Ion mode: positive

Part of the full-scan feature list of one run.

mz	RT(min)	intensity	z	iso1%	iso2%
718.692	15.09	1.4e1	-	-	-
113.519	15.09	1.3e1	-	-	-
809.531	15.09	1.2e1	-	-	-
656.602	15.10	2.7e1	-	-	-
603.397	15.10	2.4e1	-	-	-
137.963	15.10	1.6e1	-	-	-
665.680	15.10	1.6e1	-	-	-
540.538	15.11	4.9e1	-	-	-
610.613	15.11	3.7e1	-	-	-
674.655	15.11	3.3e1	-	-	-
686.641	15.11	2.1e1	-	-	-
440.415	15.11	1.4e1	-	-	-
223.985	15.12	6.2e1	-	-	-
142.989	15.12	4.2e1	-	-	-
582.574	15.12	3.9e1	-	-	-
602.553	15.12	3.8e1	-	-	-
492.447	15.12	3.6e1	-	-	-
662.641	15.12	3.5e1	-	-	-
644.611	15.12	3.4e1	-	-	-
584.504	15.12	1.9e1	-	-	-
512.513	15.13	4.9e1	-	-	-
554.557	15.13	4.7e1	-	-	-
632.593	15.13	4.2e1	-	-	-
558.489	15.13	3.0e1	-	-	-
576.541	15.14	6.2e1	-	-	-
494.468	15.14	4.9e1	-	-	-
648.635	15.14	4.5e1	-	-	-
110.016	15.14	3.0e1	-	-	-
245.881	15.14	3.0e1	-	-	-
516.458	15.14	1.9e1	-	-	-
562.531	15.15	6.0e1	-	-	-
560.518	15.15	4.0e1	-	-	-
523.496	15.15	3.0e1	-	-	-
658.609	15.15	2.8e1	-	-	-
101.960	15.15	1.8e1	-	-	-
506.464	15.15	4.4e1	-	-	-
660.616	15.15	3.7e1	-	-	-
586.524	15.15	3.0e1	-	-	-
528.538	15.15	1.7e1	-	-	-
553.538	15.16	3.6e1	-	-	-
